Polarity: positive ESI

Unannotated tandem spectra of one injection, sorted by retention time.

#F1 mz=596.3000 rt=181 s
212.0605 18
241.0908 4
407.2316 100
408.2370 23

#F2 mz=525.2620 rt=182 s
91.0590 5
241.0941 4
363.2047 12
407.2312 100
408.2358 19

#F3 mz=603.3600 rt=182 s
110.0766 6
204.1048 14
288.1644 15
290.1894 6
378.2538 5
380.2306 100
381.2327 24
382.2469 52
383.2518 7
422.2415 5
511.2917 4
585.3304 5
587.3674 5

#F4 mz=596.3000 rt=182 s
212.0609 17
217.1232 5
241.0913 6
407.2320 100
408.2354 15
409.2415 5

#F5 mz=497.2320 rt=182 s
81.0701 2
86.1112 2
91.0568 4
95.0881 4
107.0555 3
114.1007 3
131.0974 2
143.1201 3
151.0878 5
159.0279 4
163.0987 3
173.1016 5
185.1459 3
200.1224 2
212.1327 3
221.1246 4
229.2369 3
285.2500 7
286.1434 3
289.1885 3
290.7972 4
309.1064 5
338.2238 4
365.1409 3
368.2314 3
378.3069 7
389.0835 4
497.2306 100

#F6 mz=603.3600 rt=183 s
164.1140 5
204.1068 11
288.1670 18
289.1656 5
290.1791 5
378.2618 4
380.2322 100
380.2726 6
381.2334 15
382.2496 53
383.2495 7
424.2589 5
511.2950 11
587.3876 4
603.3644 25

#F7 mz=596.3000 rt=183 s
117.0722 4
212.0623 17
241.0997 4
247.2611 4
407.2310 100
408.2362 20
441.2912 4

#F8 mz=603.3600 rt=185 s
204.1085 14
288.1666 23
380.2321 100
381.2333 20
382.2447 17
422.2476 7
511.2879 5
585.3508 4
603.3607 21

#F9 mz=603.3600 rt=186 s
204.1078 11
288.1668 27
330.1781 5
378.2496 5
380.2314 100
381.2340 19
422.2439 5
511.2957 11
585.3518 6
603.3610 15

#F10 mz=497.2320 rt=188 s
75.0688 3
79.0589 3
83.0520 3
86.0955 3
105.0783 7
109.1022 10
114.0953 5
134.0687 5
146.0667 6
153.0807 6
156.1522 13
169.0800 8
169.1456 3
171.1285 3
182.0675 4
201.1523 3
204.0706 3
207.1294 3
209.1353 7
237.0719 3
249.0952 3
253.1068 4
269.1319 7
323.1426 5
324.1078 4
333.1242 3
399.7903 4
497.2279 100

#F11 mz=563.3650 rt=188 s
91.0575 39
94.0680 26
105.0753 43
117.0751 32
119.0906 35
121.0703 31
122.0662 28
131.0892 40
136.1177 45
143.0913 66
145.1059 60
155.0909 34
157.1057 41
160.0821 36
162.0982 31
169.1067 40
171.1214 28
174.0976 48
181.1069 57
182.1215 100
183.1241 31
194.1143 30
195.1242 33
209.1398 52
214.1317 27
223.1552 56
234.1222 32
251.1518 49

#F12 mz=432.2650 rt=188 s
91.0574 60
94.0676 50
105.0747 52
108.0855 34
110.0627 35
117.0741 54
119.0899 55
120.0792 55
129.0723 71
136.1172 77
142.0858 71
143.0903 76
145.1026 100
155.0921 36
156.0925 97
157.1033 36
165.0766 34
166.0835 52
167.0950 41
174.1033 40
178.0886 32
180.1012 64
182.1057 32
186.0973 36
193.1055 73
205.1056 38
209.1418 65
260.1382 39

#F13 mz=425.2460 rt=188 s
91.0550 17
92.0665 7
95.0546 7
98.0087 11
115.0508 17
136.0401 7
137.1066 11
147.0599 8
174.0854 9
178.0756 12
183.1217 9
205.0870 14
213.0963 15
214.0504 7
217.1349 13
218.1308 14
235.1499 8
241.0921 17
244.1333 10
259.1023 83
259.1768 9
262.0572 10
275.0961 7
280.0530 22
313.1796 8
329.8117 12
349.8125 15
425.2441 100

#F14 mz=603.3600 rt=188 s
204.1068 11
288.1665 29
289.1718 4
330.1788 7
380.2315 100
381.2328 17
422.2444 5
511.2946 12
585.3441 4
603.3579 16

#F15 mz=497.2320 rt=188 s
83.0915 7
86.1020 13
91.0564 6
111.0833 9
118.1253 15
123.0507 23
128.0608 9
136.0820 5
138.0972 10
144.0917 5
147.0906 12
161.1074 5
168.1028 9
197.0614 6
204.2187 5
226.1477 6
252.1803 5
269.1398 6
286.2733 6
288.1843 5
320.0794 8
326.2331 6
357.7129 7
380.2494 8
423.3290 8
448.2495 9
470.1409 24
497.2326 100

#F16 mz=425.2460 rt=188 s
105.0716 7
119.0848 13
132.0813 7
135.0826 5
157.1079 7
159.0954 6
163.0713 11
169.1034 5
175.0197 10
196.1203 6
208.1556 6
212.0562 7
213.0969 12
217.1277 20
218.1244 7
231.1056 6
241.0897 9
259.1033 43
259.1412 15
280.0080 7
283.1433 6
302.3690 6
315.1828 5
337.2071 12
350.8294 7
380.1820 8
407.2253 19
425.2464 100

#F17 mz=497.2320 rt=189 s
86.1003 24
93.0699 7
108.0476 8
117.0599 9
129.0771 16
130.0812 25
131.0781 14
163.0971 7
169.0785 10
169.2147 10
181.0560 8
201.1376 7
236.0776 24
240.2395 7
246.1343 11
255.1030 7
261.0237 7
280.1352 7
299.1848 7
314.1688 11
320.1412 8
352.1613 23
363.9096 12
366.1489 7
389.0630 8
410.1469 8
481.0486 7
497.2278 100

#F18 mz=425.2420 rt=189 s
91.0602 21
105.0663 8
115.0594 8
122.9735 8
133.1109 16
134.0341 8
157.1035 16
175.0239 49
212.1089 15
217.1234 11
224.9647 10
231.1566 11
241.0914 17
248.0872 8
259.1009 88
259.1404 15
260.1140 12
264.1850 24
266.0089 9
287.0789 14
313.1875 13
321.0668 25
333.2082 16
347.8301 13
362.2728 29
364.2587 9
407.2421 11
425.2434 100

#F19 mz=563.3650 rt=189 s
91.0583 50
94.0695 36
105.0728 39
109.0905 31
119.0900 42
129.0752 34
131.0910 31
136.1171 65
142.0798 32
143.0920 60
145.1050 71
146.1024 37
157.1076 47
160.1223 33
167.0919 36
169.1060 68
171.1228 39
174.0972 57
179.0900 30
181.1089 53
182.1222 100
183.1236 44
195.1264 34
209.1380 37
212.1115 48
223.1537 71
233.1393 33
251.1493 41

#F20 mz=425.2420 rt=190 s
86.0947 13
86.1014 10
93.0747 13
95.0888 15
98.0626 9
106.1304 10
146.0997 8
217.1285 20
219.1195 9
221.0147 9
224.9665 17
241.0937 9
250.9761 9
259.0488 9
259.1003 74
260.1058 15
264.9858 12
277.9971 9
292.0092 17
321.0545 16
321.0678 10
321.0771 10
322.0660 9
330.1147 16
331.1338 16
348.2631 12
349.8273 17
425.2433 100

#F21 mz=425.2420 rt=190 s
95.0907 17
96.0976 9
107.0863 12
119.0879 16
129.0990 8
133.1017 9
159.0850 9
163.0764 17
178.0916 9
182.9902 9
183.0136 14
194.0742 9
205.0898 9
217.1286 11
220.0059 12
225.9771 10
246.0188 8
249.0362 14
257.1610 8
259.1035 80
265.0011 23
277.9967 9
304.1003 18
321.0657 42
323.0780 9
330.1264 15
350.8354 9
425.2459 100

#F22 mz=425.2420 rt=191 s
95.0907 9
128.0793 6
149.0594 12
166.9776 6
177.0970 8
217.1280 10
217.1575 5
220.0111 5
231.1459 5
239.9976 6
241.0941 5
259.1037 45
259.1376 14
260.1069 12
272.0313 6
275.1617 5
279.2556 6
283.0029 6
287.0765 8
300.1850 11
306.0326 6
314.1906 7
321.0639 41
330.1255 5
364.0981 8
407.2345 5
408.1054 10
425.2432 100

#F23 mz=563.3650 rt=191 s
91.0568 39
93.0761 36
105.0752 52
108.0844 33
117.0746 50
119.0900 44
122.0627 70
128.0680 36
131.0898 55
133.1064 33
136.1172 36
143.0915 81
145.1085 51
146.1026 31
155.0915 47
157.1042 33
160.0809 58
169.1087 32
174.1001 35
181.1089 69
182.1246 100
208.1281 33
209.1388 41
212.1146 36
223.1519 76
234.1173 35
251.1520 35
259.1538 34

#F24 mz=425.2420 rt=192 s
149.0588 4
192.9971 4
195.0103 5
205.0892 7
205.9920 4
206.0966 4
217.1264 9
220.0087 4
231.1446 11
259.1028 70
259.1392 8
260.1057 11
264.9919 5
268.9914 4
279.0098 3
287.0677 4
300.1792 5
313.1849 13
314.1931 4
321.0631 14
322.0655 3
330.1187 4
425.2409 100

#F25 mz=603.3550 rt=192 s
111.0318 4
132.0482 5
143.0934 5
204.1098 10
286.1826 5
288.1664 33
330.1786 13
353.1712 7
380.2333 100
381.2347 19
382.2428 12
421.2548 6
422.2500 7
439.2769 5
511.2940 14
585.3421 6
603.3635 11

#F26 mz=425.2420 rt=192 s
95.0902 4
149.0624 4
163.0793 5
177.1003 5
205.0931 5
231.1084 5
231.1463 10
259.1038 85
259.1425 9
260.1085 7
301.1815 6
313.1882 7
321.0648 16
362.0912 4
425.2428 100

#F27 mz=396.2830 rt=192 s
70.0695 8
95.0509 7
97.0694 8
102.0612 10
105.0644 11
106.0722 14
107.0568 8
107.0894 8
115.0574 15
119.0890 11
128.0721 12
129.0783 11
142.0532 100
143.0934 12
144.0813 10
145.1055 11
147.0778 12
148.0693 9
154.1073 8
157.1076 11
159.0858 7
163.1145 15
218.1083 9
226.0533 7
249.1576 10
295.0664 12
333.1617 8
378.2717 19

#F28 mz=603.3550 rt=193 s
110.0779 4
164.1092 7
198.1285 6
204.1059 32
205.1098 7
234.1338 6
288.1648 44
289.1733 7
330.1808 8
380.2314 100
381.2306 29
382.2510 14
422.2465 6
511.2895 17
512.3026 4
585.3504 10
603.3473 26

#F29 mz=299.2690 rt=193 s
67.0592 61
69.0768 27
71.0913 27
77.0431 37
79.0576 55
81.0733 100
83.0870 40
85.1067 66
89.0652 34
91.0587 85
92.0584 21
95.0911 94
107.0889 33
108.0986 19
109.1074 56
123.1207 25
128.0660 22
154.0888 44
156.0877 38
184.9204 18
189.0802 23
198.1289 20
200.1116 23
202.0811 22
217.1116 35
218.1234 18
245.1308 19
297.1855 25

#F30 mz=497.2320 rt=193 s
74.1017 7
91.0592 11
95.0900 10
107.0523 26
112.0854 6
119.0872 6
129.0683 6
135.0839 100
156.1015 5
161.0999 8
173.1017 65
174.1050 13
176.9777 8
189.1144 5
190.1295 6
209.1275 27
229.2290 6
285.2379 21
335.1751 7
354.2093 9
357.1221 7
397.2507 9
422.7386 5
423.1866 13
424.2049 8
437.1993 15
438.2164 7
497.2259 54
